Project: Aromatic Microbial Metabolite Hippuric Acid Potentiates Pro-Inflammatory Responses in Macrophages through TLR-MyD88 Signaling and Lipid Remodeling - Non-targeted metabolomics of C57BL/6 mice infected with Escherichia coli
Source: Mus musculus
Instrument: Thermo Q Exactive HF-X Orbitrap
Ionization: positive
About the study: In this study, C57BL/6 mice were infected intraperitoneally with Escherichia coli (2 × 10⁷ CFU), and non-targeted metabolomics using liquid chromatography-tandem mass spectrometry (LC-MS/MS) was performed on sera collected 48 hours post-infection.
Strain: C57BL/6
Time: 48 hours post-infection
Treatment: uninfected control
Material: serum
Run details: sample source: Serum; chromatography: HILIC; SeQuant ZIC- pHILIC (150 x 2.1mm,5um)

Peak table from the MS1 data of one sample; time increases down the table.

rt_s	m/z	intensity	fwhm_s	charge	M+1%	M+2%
76	504.321	6.8e5	7	-	-	-
76	515.291	6.2e5	8	-	-	-
76	391.358	5.9e5	7	-	-	-
76	336.311	5.3e5	7	-	-	-
76	501.395	5.1e5	8	-	-	-
76	473.363	5.0e5	7	-	-	-
76	496.437	4.9e5	9	-	-	-
76	514.390	4.7e5	8	-	-	-
76	403.358	4.7e5	8	-	-	-
76	516.406	4.6e5	7	-	-	-
76	495.405	4.5e5	7	-	-	-
76	380.338	4.5e5	9	-	-	-
76	405.373	4.2e5	7	-	-	-
76	523.437	4.2e5	6	-	-	-
76	493.390	4.0e5	6	-	-	-
76	468.390	3.9e5	7	-	-	-
76	384.583	3.8e5	7	3	68	-
76	549.453	3.6e5	4	-	-	-
76	461.400	3.6e5	7	-	-	-
76	536.432	3.2e5	7	-	-	-
76	538.448	3.2e5	6	-	-	-
77	346.275	5.3e6	7	1	27	-
77	447.348	1.5e6	8	1	29	-
77	627.536	1.4e6	8	1	48	-
77	438.359	1.2e6	9	-	-	-
77	464.374	1.2e6	8	1	31	-
77	351.290	9.4e5	9	-	-	-
77	433.368	9.2e5	9	-	-	-
77	467.374	7.2e5	7	-	-	-
77	421.332	6.8e5	11	-	-	-
77	465.358	6.7e5	9	-	-	-
77	431.353	6.6e5	7	-	-	-
77	440.374	6.5e5	7	-	-	-
77	463.343	6.3e5	8	-	-	-
77	451.379	6.2e5	9	-	-	-
77	415.358	4.5e5	8	-	-	-
77	599.288	4.4e5	4	-	-	-
77	405.337	4.3e5	9	-	-	-
77	460.343	4.2e5	7	-	-	-
77	482.385	4.1e5	8	-	-	-
77	291.123	4.0e5	10	-	-	-
77	403.321	4.0e5	7	-	-	-
77	357.279	4.0e5	6	-	-	-
77	429.337	3.9e5	7	-	-	-
77	319.154	3.7e5	6	-	-	-
77	435.384	3.7e5	8	-	-	-
77	389.342	3.6e5	8	-	-	-
77	290.524	3.5e5	6	-	-	-
77	435.347	3.5e5	7	-	-	-
77	387.327	3.3e5	6	-	-	-
77	479.410	3.2e5	7	-	-	-
77	379.285	3.1e5	7	-	-	-
78	320.259	4.8e6	7	1	20	-
78	362.270	4.1e6	7	1	26	-
78	95.086	3.6e6	29	-	-	-
78	221.154	3.4e6	12	1	16	-
78	299.259	3.0e6	8	1	20	-
78	331.264	2.4e6	7	1	24	-
78	161.133	2.2e6	9	-	-	-
78	117.070	1.8e6	8	-	-	-
78	163.149	1.8e6	9	-	-	-
78	346.169	1.8e6	7	-	-	-
78	344.259	1.7e6	8	-	-	-
78	81.070	1.6e6	10	-	-	-
78	135.117	1.4e6	22	-	-	-
78	207.138	1.4e6	9	-	-	-
78	436.343	1.3e6	9	1	30	-
78	175.149	1.3e6	11	-	-	-
78	410.327	1.0e6	8	-	-	-
78	445.332	1.0e6	9	1	34	-
78	201.164	9.9e5	9	-	-	-
78	279.123	8.2e5	8	-	-	-
78	364.285	8.0e5	6	-	-	-
78	322.275	7.8e5	4	-	-	-
78	213.164	7.7e5	7	-	-	-
78	187.149	7.7e5	9	-	-	-
78	298.275	7.6e5	8	-	-	-
78	377.196	7.1e5	9	-	-	-
78	480.369	7.1e5	7	-	-	-
78	257.118	6.6e5	6	-	-	-
78	361.201	6.6e5	16	-	-	-
78	417.301	6.2e5	7	-	-	-
78	175.112	6.2e5	27	-	-	-
78	323.259	6.0e5	16	-	-	-
78	207.175	6.0e5	25	-	-	-
78	412.343	5.7e5	7	-	-	-
78	143.086	5.2e5	11	-	-	-
78	92.058	5.1e5	22	-	-	-
78	203.144	4.8e5	23	-	-	-
78	434.327	4.8e5	6	-	-	-
78	348.290	4.4e5	4	-	-	-
78	81.807	4.3e5	4	-	-	-
78	293.139	4.1e5	6	-	-	-
78	291.211	4.1e5	4	-	-	-
78	293.248	4.1e5	10	-	-	-
78	79.054	3.9e5	10	-	-	-
78	333.279	3.9e5	6	-	-	-
78	384.312	3.8e5	4	-	-	-
78	331.191	3.7e5	6	-	-	-
78	185.133	3.7e5	7	-	-	-
78	449.150	3.6e5	4	-	-	-
78	229.159	3.4e5	7	-	-	-
78	461.327	3.2e5	4	-	-	-
78	377.342	3.2e5	7	-	-	-
79	305.248	6.7e6	7	1	23	-
79	272.222	6.0e6	7	1	13	-
79	338.269	3.7e6	7	1	25	-
79	105.070	3.5e6	9	-	-	-
79	131.086	2.6e6	8	-	-	-
79	119.086	2.4e6	26	-	-	-
79	293.191	2.3e6	9	2	23	-
79	133.102	2.2e6	19	-	-	-
79	319.227	2.2e6	10	1	21	-
79	118.065	2.2e6	26	-	-	-
79	309.222	2.2e6	8	1	26	-
79	281.248	2.2e6	11	1	16	-
79	237.185	1.9e6	10	-	-	-
79	354.264	1.9e6	8	-	-	-
79	193.123	1.9e6	10	-	-	-
79	179.107	1.9e6	9	-	-	-
79	247.170	1.8e6	9	-	-	-
79	283.206	1.8e6	7	-	-	-
79	267.211	1.8e6	7	-	-	-
79	219.138	1.7e6	7	-	-	-
79	205.123	1.7e6	10	-	-	-
79	161.096	1.5e6	7	-	-	-
79	261.185	1.5e6	8	-	-	-
79	93.070	1.4e6	22	-	-	-
79	75.807	1.4e6	7	-	-	-
79	316.285	1.4e6	7	-	-	-
79	295.227	1.3e6	18	-	-	-
79	145.102	1.3e6	9	-	-	-
79	336.254	1.3e6	7	-	-	-
79	147.117	1.3e6	10	-	-	-
79	147.081	1.2e6	10	-	-	-
79	159.117	1.2e6	9	-	-	-
79	315.232	1.2e6	7	-	-	-
79	149.133	1.1e6	27	-	-	-
79	165.091	1.1e6	30	-	-	-
79	201.128	1.1e6	7	-	-	-
79	416.228	1.1e6	10	-	-	-
79	235.170	1.1e6	20	-	-	-
79	75.808	1.1e6	7	-	-	-
79	149.097	1.1e6	10	-	-	-
79	129.070	9.7e5	8	-	-	-
79	137.133	9.5e5	20	-	-	-
79	318.243	9.4e5	7	-	-	-
79	191.107	9.1e5	8	-	-	-
79	173.133	8.7e5	8	-	-	-
79	233.154	8.6e5	9	-	-	-
79	187.112	8.5e5	7	-	-	-
79	393.191	8.4e5	9	-	-	-
79	189.164	8.0e5	18	-	-	-
79	325.217	7.6e5	8	-	-	-
79	314.269	7.2e5	10	-	-	-
79	299.201	7.1e5	8	-	-	-
79	379.176	6.9e5	10	-	-	-
79	283.264	6.9e5	13	-	-	-
79	363.181	6.7e5	7	-	-	-
79	199.149	6.2e5	6	-	-	-
79	157.102	6.1e5	8	-	-	-
79	265.196	6.0e5	7	-	-	-
79	345.243	5.8e5	7	-	-	-
79	183.117	5.7e5	4	-	-	-
79	424.306	5.7e5	6	-	-	-
79	257.190	5.6e5	6	-	-	-
79	393.300	5.6e5	8	-	-	-
79	217.159	5.5e5	11	-	-	-
79	115.055	5.4e5	9	-	-	-
79	177.091	5.0e5	28	-	-	-
79	273.185	4.9e5	8	-	-	-
79	253.253	4.8e5	10	-	-	-
79	128.062	4.7e5	8	-	-	-
79	307.264	4.6e5	19	-	-	-
79	177.164	4.4e5	22	-	-	-
79	375.290	4.3e5	6	-	-	-
79	349.274	4.2e5	8	-	-	-
79	584.264	4.0e5	8	-	-	-
79	377.306	3.7e5	7	-	-	-
79	181.159	3.5e5	18	-	-	-
79	347.186	3.4e5	8	-	-	-
80	239.165	5.4e6	17	1	12	-
80	277.217	2.1e6	15	1	24	-
80	249.185	2.0e6	11	-	-	-
80	263.201	1.8e6	8	-	-	-
80	321.243	1.1e6	8	-	-	-
80	271.227	1.1e6	8	-	-	-
80	343.225	9.4e5	9	-	-	-
80	179.143	8.9e5	25	-	-	-
80	382.296	8.3e5	7	-	-	-
80	365.196	8.0e5	16	-	-	-
80	317.212	8.0e5	10	-	-	-
80	205.159	7.7e5	13	-	-	-
80	275.169	6.7e5	8	-	-	-
80	253.217	6.6e5	19	-	-	-
80	256.191	6.3e5	8	-	-	-
80	275.201	6.0e5	21	-	-	-
80	203.180	5.9e5	13	-	-	-
80	288.254	5.9e5	4	-	-	-
80	255.232	5.7e5	19	-	-	-
